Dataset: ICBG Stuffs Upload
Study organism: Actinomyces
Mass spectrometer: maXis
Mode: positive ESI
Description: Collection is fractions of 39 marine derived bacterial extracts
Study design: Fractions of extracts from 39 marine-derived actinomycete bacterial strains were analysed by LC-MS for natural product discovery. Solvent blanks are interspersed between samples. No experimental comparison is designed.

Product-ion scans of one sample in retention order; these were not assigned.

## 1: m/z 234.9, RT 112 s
98.0 (28), 116.2 (18), 120.2 (30), 121.0 (20), 123.0 (24), 132.9 (22), 146.2 (22), 155.0 (25), 155.9 (20), 157.0 (22), 162.9 (24), 165.9 (20), 168.9 (26), 169.0 (24), 174.0 (24), 175.0 (25), 178.6 (28), 180.9 (46), 186.9 (25), 194.9 (25), 198.9 (50), 200.9 (24), 208.9 (28), 216.9 (39), 217.9 (19), 225.9 (20), 233.0 (24), 235.0 (100)

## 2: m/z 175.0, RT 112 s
46.0 (25), 56.0 (31), 59.1 (18), 59.3 (33), 63.4 (28), 65.9 (24), 89.0 (40), 100.9 (21), 107.0 (26), 115.6 (36), 116.9 (53), 117.0 (26), 120.9 (35), 121.0 (24), 121.0 (37), 123.0 (28), 126.0 (55), 127.9 (37), 134.0 (28), 134.9 (28), 139.0 (40), 141.0 (47), 151.0 (27), 153.0 (24), 157.0 (70), 159.0 (36), 164.0 (39), 175.0 (100)

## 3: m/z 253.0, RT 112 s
55.4 (19), 57.7 (16), 62.3 (20), 62.9 (20), 83.5 (19), 86.0 (20), 150.9 (18), 158.9 (19), 165.0 (20), 169.0 (19), 173.0 (20), 180.9 (35), 185.0 (18), 191.9 (16), 194.9 (27), 198.9 (81), 201.9 (24), 203.9 (19), 208.9 (16), 209.9 (16), 216.9 (55), 217.9 (20), 235.0 (100), 235.9 (25), 236.9 (37), 237.0 (17), 239.0 (21), 253.0 (26)

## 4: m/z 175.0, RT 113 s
50.7 (22), 72.4 (23), 73.4 (22), 86.4 (19), 89.0 (21), 89.1 (24), 107.0 (23), 108.0 (24), 114.7 (23), 116.0 (21), 116.9 (38), 120.9 (21), 122.9 (17), 124.0 (19), 125.0 (25), 126.0 (19), 134.0 (25), 134.9 (53), 135.0 (21), 136.9 (28), 139.0 (68), 140.9 (18), 151.2 (26), 157.0 (100), 157.0 (22), 159.0 (17), 164.5 (25), 175.0 (96)

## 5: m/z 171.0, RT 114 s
46.2 (67), 61.0 (53), 107.5 (59), 116.9 (60), 125.0 (72), 129.0 (41), 134.0 (53), 134.0 (45), 134.9 (98), 136.9 (44), 137.0 (59), 143.0 (41), 152.9 (100), 155.0 (37), 160.9 (43), 164.0 (37), 171.0 (35), 171.0 (47)

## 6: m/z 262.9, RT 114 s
99.0 (23), 116.9 (29), 118.9 (24), 132.9 (28), 134.0 (28), 134.9 (22), 145.0 (24), 157.0 (28), 162.0 (33), 168.9 (21), 181.0 (26), 186.4 (26), 198.9 (56), 200.9 (26), 203.4 (26), 206.9 (37), 208.4 (29), 208.9 (20), 208.9 (19), 216.9 (47), 218.0 (20), 226.9 (24), 233.0 (21), 235.0 (100), 236.0 (24), 239.9 (18), 244.9 (42), 253.0 (18)

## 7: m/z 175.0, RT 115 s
58.4 (23), 59.6 (19), 98.0 (21), 98.5 (21), 107.0 (18), 116.0 (45), 116.9 (27), 118.9 (20), 119.6 (22), 121.0 (18), 122.0 (21), 123.0 (41), 125.0 (18), 125.3 (23), 128.4 (21), 134.0 (18), 134.5 (22), 139.0 (100), 143.0 (29), 146.0 (21), 152.9 (33), 157.0 (65), 158.0 (22), 160.5 (24), 169.0 (24), 169.9 (22), 171.0 (21), 175.0 (89)

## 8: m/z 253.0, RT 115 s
49.8 (11), 54.7 (11), 69.1 (13), 95.5 (12), 120.1 (13), 133.9 (14), 156.8 (14), 157.0 (15), 158.9 (12), 171.8 (12), 180.9 (20), 183.0 (12), 183.1 (13), 185.1 (15), 198.9 (14), 198.9 (79), 199.9 (20), 200.9 (20), 208.9 (13), 216.9 (51), 217.9 (17), 218.9 (17), 219.9 (17), 221.9 (14), 230.9 (12), 234.9 (100), 239.9 (12), 248.9 (15)

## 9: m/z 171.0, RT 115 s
47.8 (60), 89.0 (45), 104.9 (43), 107.0 (45), 116.9 (73), 117.9 (19), 119.1 (23), 125.0 (54), 134.0 (64), 134.9 (36), 136.7 (42), 138.9 (36), 139.9 (15), 143.0 (49), 153.0 (100), 153.0 (83), 156.0 (57), 164.0 (47), 166.3 (5), 171.0 (48)

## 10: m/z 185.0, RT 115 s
60.9 (30), 98.0 (37), 100.0 (27), 101.5 (29), 107.0 (34), 116.0 (67), 116.5 (27), 116.9 (31), 118.0 (33), 121.0 (26), 125.0 (57), 125.5 (32), 126.0 (25), 134.0 (100), 134.1 (30), 134.5 (37), 134.9 (29), 138.0 (28), 143.0 (32), 153.0 (32), 155.0 (32), 156.1 (28), 157.0 (25), 164.0 (43), 165.9 (25), 166.0 (28), 173.0 (31), 175.0 (30)

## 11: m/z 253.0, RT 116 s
53.3 (10), 108.3 (9), 113.4 (10), 127.2 (8), 132.8 (9), 139.0 (8), 160.9 (11), 162.9 (10), 175.0 (9), 178.9 (16), 180.9 (20), 182.9 (9), 183.9 (13), 191.9 (10), 198.9 (39), 199.1 (9), 201.0 (9), 208.9 (27), 212.9 (10), 216.9 (61), 217.1 (9), 218.9 (13), 232.9 (9), 233.4 (9), 234.9 (100), 235.9 (28), 236.9 (24), 253.0 (21)

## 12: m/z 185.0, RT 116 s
52.9 (35), 89.0 (37), 98.0 (80), 107.0 (40), 116.0 (77), 116.9 (34), 118.0 (41), 119.0 (39), 122.0 (36), 123.0 (36), 125.0 (71), 125.5 (37), 126.0 (36), 127.9 (34), 134.0 (74), 134.9 (47), 135.0 (47), 136.0 (56), 136.0 (36), 139.0 (35), 141.0 (46), 143.0 (100), 144.0 (39), 147.0 (36), 157.0 (40), 164.0 (54), 171.0 (39), 173.0 (68)

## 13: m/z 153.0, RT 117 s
58.3 (14), 60.4 (24), 75.5 (28), 105.0 (34), 105.4 (40), 116.9 (64), 124.0 (35), 125.0 (38), 134.9 (66), 153.0 (100)

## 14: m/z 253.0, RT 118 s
48.6 (12), 67.1 (12), 124.0 (11), 127.9 (11), 141.0 (12), 141.4 (10), 149.8 (14), 149.9 (10), 157.0 (12), 160.9 (11), 161.4 (11), 164.5 (13), 167.9 (15), 173.0 (12), 180.9 (10), 196.9 (12), 198.9 (96), 200.9 (15), 202.4 (11), 211.0 (11), 212.4 (12), 213.9 (10), 216.9 (77), 218.9 (22), 230.9 (13), 235.0 (100), 237.0 (16), 253.0 (24)

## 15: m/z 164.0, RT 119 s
57.9 (8), 59.2 (61), 89.0 (29), 98.0 (50), 102.0 (11), 107.0 (46), 107.5 (35), 116.0 (48), 125.0 (100), 126.0 (37), 134.0 (90), 134.0 (22), 134.9 (79), 138.0 (41), 143.0 (42), 143.5 (46), 145.4 (24), 152.9 (28), 153.0 (33), 155.0 (50), 160.3 (42), 164.0 (20)

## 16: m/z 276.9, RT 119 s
94.5 (38), 98.0 (44), 134.9 (86), 136.9 (49), 145.9 (48), 153.0 (45), 162.9 (49), 168.9 (49), 171.3 (31), 178.9 (55), 183.9 (38), 194.9 (37), 198.1 (30), 198.9 (43), 199.0 (38), 199.9 (39), 201.9 (31), 212.9 (33), 215.9 (56), 216.9 (48), 221.6 (35), 228.9 (30), 235.0 (100), 235.9 (35), 238.9 (30), 239.9 (57), 253.9 (36), 260.0 (40)

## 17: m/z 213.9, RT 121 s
47.3 (29), 57.4 (29), 89.0 (34), 97.4 (26), 100.0 (39), 107.0 (32), 112.0 (35), 113.0 (32), 116.0 (32), 118.9 (32), 133.0 (35), 134.0 (100), 134.9 (27), 135.0 (25), 135.5 (34), 137.7 (28), 139.0 (26), 143.0 (33), 143.0 (39), 144.0 (35), 151.0 (28), 152.7 (29), 157.0 (84), 164.0 (29), 166.9 (25), 169.9 (28), 180.2 (31), 185.0 (33)

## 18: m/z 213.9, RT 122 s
77.2 (36), 89.0 (36), 92.9 (35), 98.0 (58), 98.5 (59), 107.0 (58), 108.5 (42), 116.0 (84), 121.0 (35), 123.0 (45), 125.0 (98), 126.0 (63), 129.5 (38), 134.0 (40), 134.5 (55), 134.9 (100), 136.0 (50), 138.0 (40), 139.0 (35), 143.0 (47), 146.0 (61), 155.0 (56), 157.0 (36), 164.5 (52), 173.5 (36), 194.9 (41), 198.0 (50), 204.4 (43)

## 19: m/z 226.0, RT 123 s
99.3 (5), 101.9 (46), 104.9 (18), 105.0 (54), 116.9 (41), 121.0 (51), 134.9 (42), 136.0 (52), 139.0 (85), 142.0 (45), 157.0 (61), 167.0 (52), 167.9 (36), 170.9 (37), 173.6 (27), 173.9 (33), 175.0 (42), 176.2 (23), 185.0 (100), 185.0 (57), 194.9 (35), 197.9 (44), 203.0 (39)

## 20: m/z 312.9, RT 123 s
49.8 (34), 196.2 (33), 208.2 (35), 208.3 (32), 227.9 (32), 228.9 (31), 228.9 (44), 233.9 (32), 234.9 (34), 236.4 (29), 237.6 (30), 242.9 (34), 258.9 (81), 259.9 (30), 260.9 (62), 260.9 (29), 261.0 (31), 264.9 (33), 272.4 (37), 276.9 (88), 277.9 (38), 282.9 (34), 293.4 (34), 293.9 (32), 294.9 (100), 299.9 (36), 300.9 (31), 312.9 (89)

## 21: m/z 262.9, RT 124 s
54.4 (23), 134.0 (25), 136.6 (23), 138.1 (25), 144.0 (53), 147.0 (30), 178.4 (23), 179.4 (22), 180.9 (19), 182.9 (24), 190.9 (27), 193.8 (35), 198.9 (45), 202.0 (18), 202.4 (20), 202.9 (23), 208.9 (31), 212.9 (18), 214.9 (18), 216.9 (20), 225.1 (19), 228.9 (33), 230.9 (27), 235.0 (100), 238.4 (31), 242.9 (27), 244.9 (23), 245.9 (21)

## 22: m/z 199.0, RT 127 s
48.1 (34), 57.9 (35), 60.3 (44), 67.8 (31), 67.9 (46), 75.6 (34), 86.5 (29), 87.1 (40), 90.2 (35), 107.9 (34), 110.8 (44), 116.9 (44), 121.0 (100), 122.9 (32), 139.0 (69), 139.0 (31), 141.0 (91), 142.0 (37), 149.0 (44), 156.9 (42), 157.0 (83), 158.0 (45), 159.0 (47), 159.0 (76), 175.0 (85), 177.0 (64), 189.0 (31), 194.9 (37)

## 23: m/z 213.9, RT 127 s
64.0 (38), 86.0 (38), 99.0 (37), 100.0 (34), 107.0 (39), 109.6 (43), 116.0 (57), 117.0 (51), 117.5 (42), 125.0 (46), 127.9 (41), 134.0 (100), 134.9 (38), 135.0 (41), 136.0 (36), 138.8 (39), 139.0 (34), 143.0 (38), 143.0 (63), 144.0 (38), 149.5 (39), 157.0 (40), 162.0 (36), 164.0 (44), 165.4 (38), 167.0 (35), 174.5 (40), 201.4 (43)

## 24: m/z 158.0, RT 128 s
93.1 (24), 98.0 (35), 100.3 (33), 102.0 (21), 116.0 (27), 116.9 (51), 118.9 (17), 120.9 (54), 125.0 (34), 125.5 (25), 134.0 (100), 134.0 (4), 134.9 (26), 135.0 (5), 138.0 (25), 139.0 (18), 143.0 (32), 147.4 (9), 153.0 (22), 154.9 (14)

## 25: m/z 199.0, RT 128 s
51.0 (37), 54.9 (25), 84.4 (28), 100.9 (24), 117.9 (30), 121.0 (63), 121.2 (37), 122.9 (28), 124.2 (33), 126.9 (37), 139.0 (100), 139.9 (38), 141.0 (31), 143.0 (29), 152.9 (42), 154.9 (30), 157.0 (96), 158.0 (42), 159.0 (51), 160.0 (31), 162.0 (44), 166.0 (38), 171.0 (29), 175.0 (44), 177.0 (29), 195.0 (25), 196.9 (26), 199.0 (31)

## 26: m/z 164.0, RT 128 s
49.4 (17), 71.2 (18), 98.0 (15), 98.0 (6), 98.1 (4), 98.5 (14), 99.0 (17), 107.0 (15), 108.0 (18), 109.0 (19), 116.0 (17), 116.9 (14), 117.0 (16), 125.0 (22), 125.4 (5), 130.3 (5), 134.0 (15), 134.0 (100), 134.5 (15), 134.9 (13), 136.9 (20), 138.9 (14), 143.0 (10), 144.0 (14), 164.0 (17)

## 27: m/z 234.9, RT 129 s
62.4 (25), 62.6 (28), 98.0 (30), 105.0 (24), 107.1 (35), 125.9 (25), 132.9 (39), 132.9 (30), 138.2 (29), 141.0 (24), 141.0 (24), 146.9 (29), 151.0 (29), 168.9 (48), 170.9 (26), 177.2 (33), 180.9 (48), 185.9 (25), 186.9 (30), 198.9 (100), 200.9 (48), 207.9 (28), 208.9 (28), 213.4 (32), 214.9 (33), 216.9 (81), 218.9 (62), 235.0 (79)

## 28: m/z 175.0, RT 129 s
48.8 (16), 59.7 (16), 67.2 (16), 68.0 (25), 69.7 (34), 75.7 (25), 93.6 (27), 109.2 (15), 115.0 (14), 116.0 (20), 116.9 (18), 121.0 (47), 123.0 (26), 125.0 (29), 134.0 (56), 135.6 (15), 135.9 (14), 139.0 (35), 139.9 (19), 141.0 (31), 143.0 (23), 155.9 (22), 157.0 (100), 157.0 (21), 158.0 (24), 158.1 (21), 175.0 (87), 175.0 (24)

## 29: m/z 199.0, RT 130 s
45.0 (21), 49.2 (18), 61.4 (23), 74.9 (24), 89.5 (25), 91.4 (21), 91.5 (25), 107.0 (20), 108.7 (25), 114.0 (27), 117.9 (24), 121.0 (41), 121.9 (21), 122.9 (19), 134.9 (34), 139.0 (100), 141.0 (30), 148.9 (20), 157.0 (82), 158.0 (25), 159.0 (23), 165.0 (24), 165.2 (21), 168.9 (43), 175.0 (81), 176.0 (25), 177.0 (46), 177.0 (32)

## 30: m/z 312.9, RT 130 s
62.7 (20), 167.9 (20), 215.8 (19), 229.9 (20), 232.9 (22), 233.6 (31), 237.9 (25), 243.9 (19), 254.9 (29), 255.9 (21), 257.9 (31), 258.9 (65), 260.9 (22), 260.9 (29), 264.4 (20), 265.9 (20), 272.9 (21), 273.9 (23), 276.9 (36), 277.9 (23), 278.9 (21), 290.9 (48), 293.5 (17), 294.9 (100), 295.9 (34), 296.9 (43), 300.9 (26), 304.9 (20)

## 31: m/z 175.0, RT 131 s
68.3 (27), 71.2 (17), 96.3 (17), 100.7 (18), 104.4 (23), 107.0 (18), 107.5 (19), 108.0 (27), 112.0 (18), 113.7 (17), 116.9 (41), 120.9 (31), 122.9 (29), 125.0 (22), 125.5 (18), 134.0 (39), 136.0 (24), 136.9 (19), 138.0 (20), 139.0 (100), 143.0 (21), 144.5 (19), 146.0 (19), 157.0 (52), 158.0 (20), 159.0 (20), 173.0 (32), 175.0 (97)

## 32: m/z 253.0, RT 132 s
86.1 (25), 134.0 (23), 149.9 (27), 157.0 (27), 159.9 (24), 171.9 (23), 175.2 (23), 176.9 (27), 177.4 (23), 180.9 (65), 181.0 (27), 182.9 (25), 183.9 (29), 185.9 (25), 193.9 (23), 195.9 (24), 198.9 (100), 199.9 (23), 208.9 (22), 216.9 (42), 217.9 (24), 218.9 (25), 235.0 (80), 235.0 (27), 235.9 (37), 236.9 (40), 240.9 (22), 248.9 (24)

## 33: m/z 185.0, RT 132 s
60.9 (34), 87.0 (39), 89.0 (42), 98.0 (79), 98.0 (41), 99.0 (37), 105.6 (39), 107.0 (77), 107.5 (44), 116.0 (89), 117.0 (36), 118.9 (38), 121.0 (36), 125.0 (81), 128.9 (34), 134.0 (100), 134.5 (48), 134.9 (54), 135.0 (34), 135.9 (36), 139.0 (34), 143.0 (81), 144.0 (35), 157.0 (34), 162.0 (43), 164.0 (69), 173.0 (77), 173.5 (40)

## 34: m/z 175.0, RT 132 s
55.8 (13), 64.1 (14), 98.0 (12), 113.2 (14), 116.9 (22), 120.9 (18), 121.0 (18), 123.0 (22), 126.0 (14), 128.9 (13), 134.0 (39), 135.0 (21), 136.9 (13), 137.0 (14), 138.2 (14), 139.0 (25), 140.0 (31), 141.0 (12), 144.0 (16), 146.5 (15), 154.4 (14), 157.0 (56), 158.0 (13), 159.0 (21), 162.0 (14), 168.9 (14), 173.0 (14), 175.0 (100)

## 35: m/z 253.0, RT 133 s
48.9 (13), 75.3 (13), 79.4 (14), 118.0 (13), 128.0 (12), 132.9 (18), 157.0 (13), 165.9 (12), 173.3 (14), 178.0 (16), 182.9 (14), 183.9 (17), 185.9 (14), 191.9 (13), 198.9 (34), 199.0 (18), 199.9 (14), 199.9 (12), 208.4 (22), 208.9 (20), 209.9 (11), 216.9 (45), 217.9 (15), 218.9 (13), 230.9 (16), 234.9 (100), 235.9 (13), 253.0 (46)

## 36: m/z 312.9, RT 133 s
50.2 (34), 63.8 (26), 77.2 (34), 103.9 (36), 122.1 (31), 158.9 (39), 162.9 (41), 177.9 (26), 181.1 (27), 212.9 (26), 240.9 (31), 245.9 (50), 247.4 (33), 254.9 (38), 254.9 (33), 255.9 (39), 258.7 (25), 258.8 (34), 258.9 (78), 259.4 (25), 259.9 (35), 264.9 (27), 276.9 (58), 277.9 (51), 278.9 (29), 291.9 (32), 294.9 (100), 296.9 (32)

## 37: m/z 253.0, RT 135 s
60.8 (30), 61.6 (27), 63.6 (30), 72.3 (31), 75.5 (30), 122.3 (30), 125.0 (35), 131.0 (32), 140.9 (27), 165.9 (28), 168.2 (29), 175.9 (27), 180.9 (28), 186.9 (34), 188.9 (27), 189.2 (31), 198.9 (100), 199.9 (45), 200.9 (65), 208.9 (48), 216.9 (93), 217.0 (32), 218.9 (55), 225.4 (30), 234.9 (74), 235.9 (57), 236.9 (32), 253.0 (44)

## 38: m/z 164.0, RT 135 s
83.4 (42), 89.0 (69), 98.0 (64), 106.9 (29), 107.0 (73), 113.0 (41), 113.0 (18), 116.0 (56), 116.9 (37), 122.0 (54), 125.0 (32), 125.0 (14), 134.0 (100), 134.5 (46), 134.9 (42), 143.0 (54), 149.1 (45), 152.9 (47), 154.9 (34), 164.0 (47)

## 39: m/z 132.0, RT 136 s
116.0 (100), 121.9 (83)

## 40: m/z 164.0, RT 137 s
89.0 (39), 89.9 (46), 98.0 (33), 107.0 (38), 116.9 (29), 120.0 (44), 121.8 (23), 125.0 (52), 134.0 (46), 136.1 (38), 136.9 (50), 139.0 (39), 139.2 (48), 139.7 (16), 141.9 (32), 143.0 (100), 143.1 (9), 144.0 (34), 149.0 (26), 157.0 (38), 164.0 (44)

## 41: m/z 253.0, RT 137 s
143.7 (11), 156.8 (12), 169.9 (13), 172.9 (14), 178.7 (12), 179.2 (11), 180.9 (23), 180.9 (11), 186.4 (11), 198.9 (100), 199.9 (11), 200.9 (11), 202.0 (12), 203.9 (13), 208.9 (13), 216.9 (61), 217.9 (12), 218.9 (26), 220.9 (14), 221.9 (14), 229.9 (12), 234.9 (54), 235.9 (24), 236.1 (13), 237.0 (19), 240.4 (12), 242.9 (17), 253.0 (27)

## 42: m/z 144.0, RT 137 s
89.8 (91), 116.0 (86), 116.9 (47), 125.0 (98), 134.0 (100), 134.1 (98), 134.9 (24), 134.9 (48)

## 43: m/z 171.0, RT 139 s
56.1 (8), 75.5 (18), 75.7 (21), 79.8 (20), 107.0 (23), 112.9 (17), 116.0 (28), 116.9 (37), 116.9 (47), 117.9 (29), 120.9 (23), 127.9 (32), 129.0 (21), 134.0 (23), 134.9 (100), 135.0 (27), 138.6 (5), 143.0 (24), 153.0 (8), 168.9 (11)

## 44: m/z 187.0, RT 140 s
79.0 (11), 89.6 (18), 98.5 (42), 106.8 (12), 116.9 (33), 120.9 (33), 121.0 (62), 123.0 (35), 125.0 (44), 125.5 (40), 126.0 (100), 132.3 (12), 134.0 (81), 134.9 (28), 135.0 (75), 139.0 (35), 143.0 (36), 143.5 (33), 144.0 (42), 145.0 (48), 145.9 (36), 157.0 (41), 159.0 (44), 163.9 (45), 168.9 (31), 174.0 (16), 175.0 (31), 181.9 (10)

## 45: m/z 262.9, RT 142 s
56.6 (32), 81.5 (34), 84.5 (32), 122.9 (34), 148.4 (38), 164.9 (36), 165.3 (32), 176.9 (38), 181.0 (48), 191.9 (39), 195.4 (37), 198.9 (27), 200.9 (26), 204.6 (43), 208.9 (61), 210.4 (40), 210.9 (43), 213.9 (41), 216.9 (55), 221.0 (25), 234.7 (30), 235.0 (100), 236.9 (31), 237.9 (54), 244.9 (34), 248.9 (32), 253.0 (52), 262.9 (43)

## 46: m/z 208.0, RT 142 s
71.7 (59), 104.9 (32), 121.0 (100), 122.9 (42), 134.9 (33), 139.0 (27), 141.0 (32), 157.0 (40), 160.9 (38), 166.4 (55), 168.9 (31), 175.0 (31), 178.9 (35), 181.0 (47), 185.0 (33), 187.0 (40), 194.9 (47)

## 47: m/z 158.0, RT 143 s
72.1 (43), 86.3 (58), 98.5 (63), 107.0 (62), 107.0 (59), 116.7 (14), 116.9 (100), 117.0 (45), 118.9 (53), 120.9 (49), 125.0 (21), 125.5 (57), 126.4 (16), 134.0 (71), 134.9 (89), 143.0 (47), 143.5 (42), 151.9 (28)

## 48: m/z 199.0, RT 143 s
63.7 (24), 85.7 (22), 97.2 (21), 101.9 (24), 103.9 (20), 113.3 (24), 117.0 (23), 121.0 (47), 122.9 (25), 133.0 (20), 134.6 (20), 134.9 (20), 138.7 (21), 139.0 (70), 139.9 (42), 141.0 (50), 142.0 (24), 149.0 (27), 157.0 (64), 158.0 (23), 159.0 (23), 171.0 (21), 171.0 (20), 171.0 (25), 175.0 (100), 186.9 (20), 193.0 (23), 196.9 (29)

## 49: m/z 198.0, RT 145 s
47.7 (21), 55.8 (19), 58.4 (14), 76.3 (15), 77.0 (14), 86.2 (15), 100.9 (16), 115.7 (19), 116.0 (16), 116.1 (14), 118.1 (15), 119.0 (14), 121.0 (16), 123.0 (14), 128.8 (14), 134.9 (26), 136.5 (15), 136.9 (21), 139.0 (47), 140.0 (12), 153.0 (16), 155.4 (13), 157.0 (100), 159.0 (32), 169.7 (14), 175.0 (30), 177.0 (29), 178.9 (13)

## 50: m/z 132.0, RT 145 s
125.0 (100)

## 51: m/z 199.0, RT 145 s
65.5 (18), 75.8 (22), 88.0 (23), 91.5 (29), 108.1 (20), 111.0 (22), 114.0 (23), 115.0 (20), 116.9 (33), 121.0 (44), 123.0 (23), 124.9 (20), 126.3 (19), 134.9 (19), 139.0 (40), 140.0 (28), 153.0 (19), 154.0 (21), 157.0 (63), 157.4 (18), 158.0 (21), 158.0 (24), 159.0 (22), 162.0 (20), 171.0 (25), 175.0 (100), 177.0 (53), 178.9 (21)
